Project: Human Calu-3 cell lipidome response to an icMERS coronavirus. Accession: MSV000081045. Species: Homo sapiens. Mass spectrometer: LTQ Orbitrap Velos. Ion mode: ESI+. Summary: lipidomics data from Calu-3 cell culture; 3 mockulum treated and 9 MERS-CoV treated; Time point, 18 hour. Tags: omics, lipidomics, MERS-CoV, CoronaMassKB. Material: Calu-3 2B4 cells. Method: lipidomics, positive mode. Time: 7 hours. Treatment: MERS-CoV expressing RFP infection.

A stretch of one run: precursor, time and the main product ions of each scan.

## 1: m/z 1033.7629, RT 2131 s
<mz_array>259.2021 277.1793 450.0914 520.6072 700.5143 728.3265 735.3880 762.5765 817.1508 819.6971 837.5955 840.5164 852.7899 859.6661 861.4612 898.0917 903.5554 913.7959 914.7437 918.3618 932.9839 948.3613 949.2281 949.9193 959.8571 966.3536 972.1074 974.1974 976.6098 989.2691 990.0014 991.6077 992.4372 997.9223 1015.4314 1016.8643</mz_array>
<intensity_array>111 155 143 73 137 81 86 85 201 182 125 97 105 161 80 109 239 134 213 144 370 592 1000 177 89 153 125 295 248 111 174 189 109 373 143 125</intensity_array>

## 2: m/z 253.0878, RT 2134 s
<mz_array>59.0769 109.0765 133.0650 137.1147 138.1203 139.0226 149.0970 151.0915 153.1043 155.0253 165.0970 168.9147 171.0992 175.0680 177.0105 178.1687 189.1580 192.9763 194.1312 195.0326 196.1678 207.1909 209.2432 210.9679 217.1447 218.2160 225.2212 235.1383 236.1917</mz_array>
<intensity_array>179 38 42 62 119 32 37 100 38 48 42 88 46 43 38 81 33 485 45 430 251 121 33 645 108 49 100 1000 211</intensity_array>

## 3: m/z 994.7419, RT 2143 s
<mz_array>241.1518 259.1637 260.1547 277.2620 278.2661 279.2111 295.1554 296.2100 297.2653 333.3682 351.2509 369.3036 508.5231 517.4741 534.3876 535.5476 536.4682 537.5142 546.5550 554.5304 627.4426 628.5947 629.4887 645.5402 646.5384 647.6381 665.5940 811.7498 813.7594 831.7092 910.0341 941.6993 950.8623 959.4872 976.8660 977.7189</mz_array>
<intensity_array>122 111 134 390 245 116 281 226 111 216 227 182 130 122 311 261 186 177 139 181 154 336 557 225 687 1000 173 144 164 249 208 312 134 162 408 200</intensity_array>

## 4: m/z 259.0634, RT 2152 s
<mz_array>98.9914 107.0232 107.9133 114.9128 148.0657 156.9601 161.8073 217.0179 259.0645</mz_array>
<intensity_array>9 10 11 39 12 51 10 78 1000</intensity_array>

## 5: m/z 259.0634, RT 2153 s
<mz_array>59.0225 107.9974 109.0638 112.0278 129.1013 131.0499 135.0189 143.1031 153.0904 155.0473 156.9108 159.1255 163.2140 174.0526 174.9999 180.1606 184.9909 189.2239 197.8244 199.0384 203.2090 212.9802 216.1446 217.0420 218.0471 221.2163 229.0539 231.1326 235.8852 241.1989 242.2084 243.0856 244.0897</mz_array>
<intensity_array>40 65 44 135 182 161 67 44 113 160 148 99 215 167 265 45 335 182 106 510 167 43 44 1000 137 100 132 375 139 604 516 74 55</intensity_array>

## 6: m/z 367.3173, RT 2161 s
<mz_array>97.1232 109.1301 123.0585 137.1321 139.1285 149.1041 151.1830 153.1334 165.1945 191.2289 205.1920 207.2269 221.2629 247.2394 255.3053 283.2942 293.3103 297.3330 303.3315 307.1927 307.9316 309.1203 311.3512 335.3684 336.3773 339.3925 340.1783 349.4330</mz_array>
<intensity_array>74 75 130 103 41 54 31 47 39 131 48 43 39 45 56 55 53 67 34 109 45 183 40 48 34 31 64 1000</intensity_array>

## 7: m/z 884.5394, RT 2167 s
<mz_array>242.9720 481.2756 509.5583 510.4985 572.3812 585.6454 599.3641 602.3519 604.6678 699.7880 722.7391 735.0435 757.3073 766.6345 779.2695 790.6349 797.6092 798.7906 799.7144 800.4915 802.3167 803.1588 821.8303 823.7361 824.6986 825.6514 826.3189 827.4373 841.2179 847.2626 848.7841 854.4807 866.7365 867.6761 869.0469 876.5682</mz_array>
<intensity_array>90 165 81 92 117 92 97 152 116 87 144 94 194 99 100 99 1000 718 250 169 117 141 94 64 92 191 109 101 272 82 133 156 585 124 88 165</intensity_array>

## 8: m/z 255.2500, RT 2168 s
<mz_array>114.1404 123.0438 142.1269 149.0737 150.0504 164.1476 170.0663 185.1411 195.1139 219.1757 220.1862 237.1858 238.2057</mz_array>
<intensity_array>30 40 32 35 33 37 33 31 80 231 572 448 1000</intensity_array>

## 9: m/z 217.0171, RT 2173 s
<mz_array>111.0837 114.9857 129.0851 133.0405 143.0471 155.0531 157.0777 157.9990 161.0973 173.0916 175.9818 189.0721 199.1485</mz_array>
<intensity_array>58 55 64 35 40 518 1000 138 46 522 79 47 499</intensity_array>

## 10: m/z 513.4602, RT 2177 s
<mz_array>267.1757 281.2818 283.2219 283.8679 295.1173 303.0883 329.1787 383.3173 393.2061 399.4230 402.2758 423.4619 425.2202 428.2231 429.1386 430.9601 439.3344 441.3643 449.8532 450.7937 453.2410 454.8556 455.5275 457.2751 458.4349 468.4978 469.4006 471.3686 476.1893 477.4310 485.5004 494.2795 495.4020 496.4385 504.9693 513.4576</mz_array>
<intensity_array>9 10 11 13 13 20 9 16 12 16 26 16 13 34 21 15 9 26 10 20 72 64 48 10 42 11 15 10 11 18 13 17 185 168 34 1000</intensity_array>

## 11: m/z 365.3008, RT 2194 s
<mz_array>95.1238 97.0606 109.0594 110.9546 122.9903 125.0669 137.0225 151.1045 155.1524 165.0713 169.0738 179.2110 183.1579 193.2122 197.1831 207.2059 211.0896 221.1502 225.1442 235.1844 239.1674 253.1794 263.2690 267.2281 281.2950 291.3264 295.2879 305.1489 309.2493 319.3083 329.3010 347.3203 348.3101</mz_array>
<intensity_array>33 34 77 32 58 30 85 92 34 76 55 54 51 100 111 76 152 94 135 54 121 128 53 132 203 80 132 40 105 256 144 1000 77</intensity_array>

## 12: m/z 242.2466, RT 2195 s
<mz_array>88.0929 101.9816 103.0620 109.1148 116.0513 123.1510 128.0327 133.0353 142.0200 156.0343 158.1236 161.0349 163.1170 167.1272 172.2150 173.2022 179.0786 180.1194 182.0540 182.9247 184.2294 185.0879 187.1595 196.2253 199.1427 200.2272 201.0797 206.2596 207.2394 210.2478 214.2036 224.2465 225.1448</mz_array>
<intensity_array>115 38 34 52 73 55 38 44 47 77 92 32 30 70 46 69 50 103 128 173 44 73 42 139 81 238 52 98 209 83 42 643 1000</intensity_array>

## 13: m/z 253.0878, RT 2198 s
<mz_array>59.0575 83.0351 95.1111 97.0721 111.1144 123.0843 137.1045 138.1179 139.0662 151.1310 165.0953 168.9732 175.0315 178.1628 179.1971 181.2190 192.9707 194.9910 196.1109 207.1233 208.1114 210.9344 217.2428 218.1898 225.2212 234.1593 235.2263 236.2166</mz_array>
<intensity_array>198 33 34 74 43 80 87 120 35 35 37 67 39 41 51 32 418 331 220 154 54 687 125 49 56 41 1000 193</intensity_array>

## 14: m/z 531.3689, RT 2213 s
<mz_array>250.2502 289.1755 313.3477 319.3459 351.3278 383.3493 384.3321 390.8233 407.2805 415.4822 419.2776 443.3369 445.4702 446.2596 447.0432 449.0402 454.5140 457.4340 459.4880 460.7256 471.2193 473.4573 475.6786 477.4880 485.5234 487.2798 488.4015 489.4525 494.1617 495.3840 496.5679 497.3329 502.6942 513.5319 514.5948 522.3456</mz_array>
<intensity_array>33 35 44 47 44 52 55 42 55 42 122 44 103 167 93 51 67 102 224 35 245 158 107 42 95 138 215 116 56 77 86 103 73 1000 532 35</intensity_array>

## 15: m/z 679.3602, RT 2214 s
<mz_array>184.1343 296.2740 305.3103 353.3429 418.1447 433.4795 437.4383 463.5504 507.4220 509.8490 513.5945 519.4291 547.4174 554.4066 562.3826 573.6980 577.5358 589.6431 593.9931 609.4800 616.6179 617.7159 618.9352 619.5784 620.5238 621.5235 623.4431 635.2851 641.1479 643.5095 644.3020 644.9034 660.7421 661.6407 662.5970 670.8995</mz_array>
<intensity_array>90 85 97 77 62 110 59 107 62 48 54 47 91 50 47 64 48 160 201 52 108 170 192 88 151 129 82 101 65 154 58 56 245 1000 500 93</intensity_array>

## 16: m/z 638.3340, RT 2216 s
<mz_array>165.9167 193.9000 197.9874 209.9114 243.0197 270.2019 298.1759 302.3135 327.8205 340.1901 380.0426 385.8084 393.0825 394.0866 406.8623 407.7360 525.1760 526.1851 581.2419 582.2451</mz_array>
<intensity_array>58 53 58 62 60 61 62 54 71 52 62 55 151 134 49 59 157 359 134 1000</intensity_array>

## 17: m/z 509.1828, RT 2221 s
<mz_array>223.0111 279.0954 397.0783 453.1295 509.1812</mz_array>
<intensity_array>162 109 66 1000 69</intensity_array>

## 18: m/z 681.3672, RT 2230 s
<mz_array>297.3259 309.0344 351.3562 354.9071 419.4303 559.5516 561.7925 565.7811 577.1997 578.9991 595.9924 596.9433 604.5712 613.4838 617.6060 621.4670 622.3899 623.4669 637.6272 639.3789 646.7555 651.7693 658.6702 662.9611 663.7685 664.3762 673.1701</mz_array>
<intensity_array>31 76 31 52 49 32 79 34 36 33 48 38 46 43 38 1000 676 43 56 51 31 62 37 193 203 46 34</intensity_array>

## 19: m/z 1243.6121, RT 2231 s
<mz_array>621.3839 622.3882 623.4071</mz_array>
<intensity_array>631 1000 613</intensity_array>

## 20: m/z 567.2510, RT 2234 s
<mz_array>271.1938 272.2357 273.2307 335.2165 336.2386 337.2542 454.2340 455.2102 509.3625 510.3043 511.2657</mz_array>
<intensity_array>32 50 33 41 74 71 41 48 58 445 1000</intensity_array>

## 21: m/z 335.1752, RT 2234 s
<mz_array>213.2000 215.1405 223.0378 243.2198 271.2279 277.1596 279.1224 281.1420 283.2329 317.3105</mz_array>
<intensity_array>47 83 214 446 259 120 1000 63 43 56</intensity_array>

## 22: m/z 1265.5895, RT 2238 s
<mz_array>268.8629 319.9740 643.2905 644.2950 645.2976</mz_array>
<intensity_array>31 32 582 1000 600</intensity_array>

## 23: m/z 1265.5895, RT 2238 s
<mz_array>643.3498 644.3477 645.3495</mz_array>
<intensity_array>608 1000 586</intensity_array>

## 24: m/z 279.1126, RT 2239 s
<mz_array>159.0698 187.0662 192.9833 204.9569 215.0735 223.0060 261.1937</mz_array>
<intensity_array>46 70 45 178 328 1000 93</intensity_array>

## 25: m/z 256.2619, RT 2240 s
<mz_array>88.0646 102.1112 114.0545 116.0840 123.1116 123.9363 129.1007 130.0107 136.0466 139.0461 143.1080 157.1163 158.0931 172.1965 175.0837 181.1426 196.1216 198.0700 199.1628 199.9727 201.1607 202.1830 203.2530 211.2171 214.1422 220.1014 221.2090 228.1432 238.1400 239.1259 239.7341 241.2991</mz_array>
<intensity_array>211 152 33 154 47 51 36 53 33 60 41 55 74 78 49 47 180 31 59 47 73 67 31 33 101 456 326 35 663 1000 39 54</intensity_array>

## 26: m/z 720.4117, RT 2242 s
<mz_array>184.0095 621.3882 702.6359 720.4159</mz_array>
<intensity_array>72 1000 41 221</intensity_array>

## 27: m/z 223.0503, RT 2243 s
<mz_array>141.0557 142.9099 157.0262 159.0346 165.0565 178.9684 182.9311 187.1237 195.1657 205.0275 205.9265 207.0708 209.0361</mz_array>
<intensity_array>98 137 59 444 44 31 128 44 58 1000 62 126 31</intensity_array>

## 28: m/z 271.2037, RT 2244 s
<mz_array>121.0635 159.0325 187.1496 213.0026 215.1453</mz_array>
<intensity_array>70 408 33 33 1000</intensity_array>

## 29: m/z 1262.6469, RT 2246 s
<mz_array>621.2767 625.2626 950.9994 951.8199 952.6241 1053.8457 1055.4098 1127.3065 1175.0452 1178.4673 1209.8140 1217.9517 1220.0151 1224.6729 1226.3253 1244.7892</mz_array>
<intensity_array>32 55 367 1000 370 103 45 59 44 30 63 36 53 78 34 91</intensity_array>

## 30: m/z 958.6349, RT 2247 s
<mz_array>142.0333 147.1170 149.9778 159.0799 188.2406 193.0412 213.1644 215.1420 223.0512 241.1915 243.1741 244.9989 271.2057 279.1138 281.9133 297.1268 316.7933 332.3885 335.1776 338.3423 343.0325 377.0910 397.0534 433.1525 453.1211 456.1972 509.1837 565.2392 621.3076 799.5331 824.9434 835.8278</mz_array>
<intensity_array>39 100 42 67 37 49 66 208 646 38 47 42 327 461 38 71 35 41 148 70 39 108 57 278 660 36 1000 68 718 42 42 32</intensity_array>

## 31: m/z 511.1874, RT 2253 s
<mz_array>223.0515 224.0550 225.0572 241.0620 242.0645 279.1137 280.1172 281.1194 297.1252 298.1273 299.1317 397.0549 398.0623 399.0633 453.1219 454.1249 455.1276 511.1898</mz_array>
<intensity_array>217 193 63 28 16 53 98 47 19 29 16 10 37 29 40 316 282 1000</intensity_array>

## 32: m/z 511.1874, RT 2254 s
<mz_array>223.0324 224.0478 225.0215 279.1201 280.1172 281.1492 398.1010 399.1018 453.2340 454.2044 455.1635</mz_array>
<intensity_array>135 124 39 56 101 35 53 37 186 1000 884</intensity_array>

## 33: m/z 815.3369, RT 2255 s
<mz_array>116.9676 146.1929 155.9763 184.0728 194.8217 195.0357 225.7474 290.0826 302.9248 325.2957 431.4315 563.6735 650.0605</mz_array>
<intensity_array>292 60 63 750 59 1000 69 56 56 60 57 64 65</intensity_array>

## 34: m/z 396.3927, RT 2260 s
<mz_array>143.0854 159.0802 175.0153 195.0568 205.0411 223.0515 239.0467 241.0621 303.0174</mz_array>
<intensity_array>44 136 59 33 72 1000 42 240 30</intensity_array>

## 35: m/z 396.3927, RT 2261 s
<mz_array>159.0090 222.9951 239.0783 241.0219 284.3012 336.2277 378.3730 379.2983</mz_array>
<intensity_array>37 1000 34 177 31 38 176 111</intensity_array>

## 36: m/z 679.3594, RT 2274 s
<mz_array>177.0959 266.2635 291.2521 310.7067 339.3748 340.4007 359.4291 396.9406 507.3031 510.5883 519.5131 534.5897 535.7625 537.3895 548.5021 561.4897 569.0861 581.6151 591.6194 594.3909 603.5538 616.1165 619.2369 619.8918 621.5110 623.1987 633.5425 634.5168 635.2782 637.4459 643.5359 656.9373 660.8489 661.6996 662.5488 670.8212</mz_array>
<intensity_array>114 111 105 121 320 550 281 102 108 259 132 113 161 108 115 112 102 123 204 281 207 202 459 111 480 179 105 182 118 161 142 139 449 982 1000 130</intensity_array>

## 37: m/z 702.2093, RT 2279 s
<mz_array>206.9347 223.0289 281.0454 297.0990 339.3196 341.0532 355.1080 371.1458 429.0755 445.1066 463.1651 484.2125 503.4774 519.1080 524.3541 617.1363 641.8152 642.4341 643.3810 644.3899 646.4508 651.1429 657.9061 665.2634 666.5724 667.2363 683.7213 684.7836 685.6627</mz_array>
<intensity_array>39 209 105 130 59 34 321 568 556 1000 31 76 44 77 49 153 67 57 47 98 60 40 41 33 99 775 156 295 125</intensity_array>

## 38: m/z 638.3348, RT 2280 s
<mz_array>393.0858 394.0887 470.1186 525.1790 526.1817 581.2421 582.2444</mz_array>
<intensity_array>72 94 31 101 318 127 1000</intensity_array>

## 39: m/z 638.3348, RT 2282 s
<mz_array>526.2144 581.3129 582.2953 620.3987 621.3250 629.3950</mz_array>
<intensity_array>54 172 1000 91 166 31</intensity_array>

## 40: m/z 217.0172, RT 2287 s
<mz_array>111.0571 114.0105 115.0788 119.0354 129.1742 147.1327 155.0898 157.0262 158.1834 161.1252 171.1199 173.1227 173.8400 176.0502 189.1489 198.0495 199.1104 200.1637</mz_array>
<intensity_array>60 67 59 48 69 43 519 1000 139 86 36 945 30 276 145 77 864 70</intensity_array>
